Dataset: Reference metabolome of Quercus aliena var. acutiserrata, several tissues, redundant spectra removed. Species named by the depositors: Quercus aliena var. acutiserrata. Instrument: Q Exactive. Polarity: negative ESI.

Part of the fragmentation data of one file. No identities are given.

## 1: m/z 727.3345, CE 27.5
59.014 8
61.988 100
71.014 4
88.988 4
125.025 4
201.114 10
209.119 35
227.129 9
253.093 4
445.207 7
504.340 5
505.348 14
667.397 3
727.328 12

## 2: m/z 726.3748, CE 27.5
61.988 100

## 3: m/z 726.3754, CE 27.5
61.988 100

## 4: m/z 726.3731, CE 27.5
61.988 100

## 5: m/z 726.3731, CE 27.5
61.988 100

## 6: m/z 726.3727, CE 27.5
61.988 100
71.014 2
207.103 3
209.118 10
210.122 3
225.113 2
227.129 2

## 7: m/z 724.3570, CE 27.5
61.988 100
458.336 2
502.324 3
661.360 8
662.364 2
664.379 4

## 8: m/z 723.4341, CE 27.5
59.014 3
71.014 2
83.050 4
163.113 3
165.129 2
209.118 100
210.122 7
227.129 10
253.093 7
277.217 47
278.221 5

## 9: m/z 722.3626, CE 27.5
59.014 5
61.988 16
71.014 3
123.009 10
125.025 12
139.004 3
151.004 5
169.014 14
209.118 9
211.025 5
271.046 3
501.321 4
659.365 100
660.369 23

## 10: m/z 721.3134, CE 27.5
61.988 100
71.014 8
78.959 5
78.986 5
79.957 12
80.965 62
94.981 14
134.976 5
148.992 5
152.986 6
164.987 12
211.134 4
225.007 20
721.311 81

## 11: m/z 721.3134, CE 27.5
61.988 27
71.014 10
78.986 7
79.957 14
80.965 78
94.981 18
134.976 6
148.992 7
152.987 8
164.986 15
209.118 5
225.008 25
499.306 9
721.312 100

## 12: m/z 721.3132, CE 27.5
61.988 23
71.014 9
78.986 7
79.957 12
80.965 71
94.981 18
122.976 4
134.976 5
148.992 7
152.987 7
164.987 14
209.118 4
225.007 24
721.312 100

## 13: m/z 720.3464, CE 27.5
61.988 100

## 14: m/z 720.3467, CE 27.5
61.988 100
165.129 2
183.139 24
211.134 25
657.350 45
658.353 9

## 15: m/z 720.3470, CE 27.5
59.014 3
61.988 17
107.014 3
123.009 10
125.025 12
139.004 3
151.004 5
169.014 15
209.118 3
211.025 5
271.046 3
657.350 100
658.354 24
689.340 3

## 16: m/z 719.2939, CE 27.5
59.014 8
71.014 2
120.997 2
122.038 2
149.061 3
151.040 3
167.072 32
313.129 100
314.133 10
328.117 6
343.140 24
344.144 2
719.285 2

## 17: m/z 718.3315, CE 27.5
61.988 100

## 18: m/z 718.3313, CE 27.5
61.988 100

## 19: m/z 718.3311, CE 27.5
61.988 100

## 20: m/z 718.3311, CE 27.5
61.988 100

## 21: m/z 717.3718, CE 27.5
59.014 3
61.988 12
71.014 2
83.050 2
101.024 2
183.139 6
209.118 61
210.122 5
211.134 100
212.137 8
227.129 11
235.082 3
253.093 7
447.223 8

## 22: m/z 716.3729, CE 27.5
61.988 100

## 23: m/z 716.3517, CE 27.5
59.014 3
61.988 100
171.103 3

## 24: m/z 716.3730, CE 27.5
61.988 100

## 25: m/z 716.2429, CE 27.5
61.988 100

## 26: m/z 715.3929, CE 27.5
61.988 7
165.056 3
165.129 19
183.139 84
184.143 5
209.119 2
227.129 100
228.132 8
517.317 7

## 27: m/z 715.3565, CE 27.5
59.014 2
209.118 100
210.122 8
227.129 5
235.082 5
253.093 4
445.207 3

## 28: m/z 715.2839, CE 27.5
59.014 7
138.033 5
151.040 14
164.048 5
165.056 3
182.059 4
183.066 8
197.082 3
211.061 9
328.116 27
329.119 3
343.140 100
344.143 11
553.228 8

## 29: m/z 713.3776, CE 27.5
59.014 16
61.988 10
101.024 4
183.139 7
195.139 7
205.123 8
211.134 100
212.137 7
223.134 74
224.137 5
253.093 7
447.223 9
459.223 11
653.353 4

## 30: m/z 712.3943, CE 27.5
61.988 100

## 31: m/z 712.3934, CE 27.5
61.988 100

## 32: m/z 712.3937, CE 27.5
61.988 100

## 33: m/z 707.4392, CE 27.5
59.014 3
61.988 3
71.014 3
78.959 4
89.024 3
152.996 5
183.139 7
211.134 100
212.137 8
235.082 2
253.093 7
277.217 68
278.221 9
447.222 3

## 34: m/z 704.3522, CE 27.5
61.988 100

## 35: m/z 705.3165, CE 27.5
61.988 21
71.014 13
78.959 22
78.986 7
79.957 14
80.965 81
94.981 17
148.992 7
152.996 9
164.986 13
209.118 12
225.007 23
673.339 8
705.317 100

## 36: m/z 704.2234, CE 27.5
59.014 2
61.988 100

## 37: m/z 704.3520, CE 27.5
61.988 100

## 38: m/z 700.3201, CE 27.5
61.988 100

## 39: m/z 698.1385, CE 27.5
59.014 3
61.988 98
145.030 7
151.004 4
227.035 27
229.051 5
255.030 52
256.036 10
257.045 4
284.033 71
285.040 48
286.044 4
635.142 100
636.145 19

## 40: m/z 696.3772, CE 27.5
61.988 100
133.030 3
161.025 9
633.381 20
634.384 6

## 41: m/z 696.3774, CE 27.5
61.988 100

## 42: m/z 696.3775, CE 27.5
61.988 100

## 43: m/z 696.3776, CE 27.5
61.988 100

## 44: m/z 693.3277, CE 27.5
59.014 4
61.988 17
89.024 4
171.103 5
209.118 62
210.121 4
211.134 100
212.138 9
227.129 17
235.081 5
253.093 6
447.224 22
639.339 5
693.327 50

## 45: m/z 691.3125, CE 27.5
59.014 3
61.988 31
71.014 4
71.063 4
78.959 16
152.996 8
209.118 100
210.122 8
227.129 9
235.082 8
253.093 5
445.208 8
673.336 3
691.310 19

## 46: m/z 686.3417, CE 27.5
61.988 100
209.118 3

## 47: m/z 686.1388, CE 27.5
61.988 73
145.030 11
150.069 7
151.004 5
243.030 14
255.030 10
271.025 28
299.020 36
300.027 26
314.043 33
315.051 57
316.054 5
623.142 100
624.145 21

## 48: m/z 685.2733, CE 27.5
59.012 13
59.015 15
71.012 14
101.022 12
133.027 10
149.021 18
150.029 25
165.052 16
327.145 12
475.197 23
489.201 16
637.251 100
638.254 24
685.274 21

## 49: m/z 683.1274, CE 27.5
59.014 7
60.993 19
61.988 15
71.014 5
88.988 100
96.960 3
101.025 4
125.025 4
227.035 4
255.030 8
284.032 14
285.040 16
593.130 36
594.134 8

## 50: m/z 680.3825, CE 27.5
61.988 100

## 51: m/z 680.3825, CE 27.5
61.988 100

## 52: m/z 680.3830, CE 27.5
61.988 100

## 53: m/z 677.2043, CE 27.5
59.014 16
61.988 49
78.959 5
293.212 11
481.152 13
482.152 2
495.167 4
540.163 5
555.191 17
556.189 5
572.154 5
641.227 23
642.223 8
677.204 100

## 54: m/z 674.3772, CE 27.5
61.988 100
78.959 5
152.996 3

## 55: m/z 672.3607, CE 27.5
61.988 100

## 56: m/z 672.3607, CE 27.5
61.988 100

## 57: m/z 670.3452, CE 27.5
61.988 100

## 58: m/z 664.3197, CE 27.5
61.988 100

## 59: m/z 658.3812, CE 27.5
61.988 100
78.959 2

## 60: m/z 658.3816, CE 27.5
61.988 100
78.959 3

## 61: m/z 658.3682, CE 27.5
61.988 100
209.118 3
211.134 3

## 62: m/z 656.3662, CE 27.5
61.988 100

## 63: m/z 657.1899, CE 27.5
71.014 2
85.030 2
108.022 43
109.030 13
152.012 42
153.020 17
315.072 100
316.076 8

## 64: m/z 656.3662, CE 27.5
61.988 100
78.959 3
209.119 3
211.134 5

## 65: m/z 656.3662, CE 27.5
61.988 100

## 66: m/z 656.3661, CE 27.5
61.988 100
78.959 3
209.118 2

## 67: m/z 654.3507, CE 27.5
59.014 2
61.988 100

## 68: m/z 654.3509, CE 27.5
61.988 100

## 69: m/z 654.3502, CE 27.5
61.988 100

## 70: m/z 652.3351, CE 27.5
61.988 100
461.113 2

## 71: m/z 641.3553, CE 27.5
61.988 4
183.139 7
211.134 100
212.137 7
253.093 4
447.223 6

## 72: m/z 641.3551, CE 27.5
59.014 3
61.988 3
71.014 5
101.025 4
183.139 6
211.134 100
212.137 7
253.093 4
447.223 6
449.291 3
581.333 5

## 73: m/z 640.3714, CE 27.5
61.988 100
78.959 4
152.996 3
209.118 3

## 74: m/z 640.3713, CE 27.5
61.988 100

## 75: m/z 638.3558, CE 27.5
61.988 100

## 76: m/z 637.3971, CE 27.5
59.014 100
61.988 12
209.118 71
210.122 7
227.129 6
275.202 2
293.212 36
294.216 4

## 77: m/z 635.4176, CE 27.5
61.988 10
471.348 100
472.351 21
473.354 2
617.387 2

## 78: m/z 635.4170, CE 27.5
61.988 5
162.839 5
164.837 4
471.348 100
472.351 22
473.355 4

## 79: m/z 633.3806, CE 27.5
117.035 7
119.050 6
133.030 18
134.038 2
135.045 5
137.025 1
145.030 22
161.025 55
162.028 3
163.040 4
179.035 1
513.322 1
633.380 100

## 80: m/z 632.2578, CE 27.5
59.012 2
59.016 2
61.987 10
107.012 3
123.006 11
125.022 13
139.001 3
151.001 9
168.003 3
169.011 20
211.025 4
271.046 6
569.261 100
570.264 21

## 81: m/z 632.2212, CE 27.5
59.014 2
61.988 100
209.082 2

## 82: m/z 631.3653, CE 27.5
61.988 8
116.929 5
117.035 22
119.050 30
145.030 93
146.033 4
163.040 31
421.311 10
469.331 6
585.358 12
586.364 4
587.374 24
588.379 6
631.365 100

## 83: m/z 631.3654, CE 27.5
61.988 3
117.035 14
119.050 100
120.054 5
145.030 43
146.033 2
163.040 79
164.043 5
631.365 75

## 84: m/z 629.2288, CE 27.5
61.988 2
99.926 9
116.929 100
117.019 4
117.929 7

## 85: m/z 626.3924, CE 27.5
61.988 100

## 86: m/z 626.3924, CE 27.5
61.988 100

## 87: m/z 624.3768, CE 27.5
61.988 100

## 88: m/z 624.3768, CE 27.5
61.988 100

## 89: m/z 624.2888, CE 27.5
61.988 100
197.118 4
209.118 3

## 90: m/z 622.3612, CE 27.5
61.988 100

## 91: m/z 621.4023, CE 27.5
59.014 100
61.988 2
209.118 16
277.217 23
278.222 2
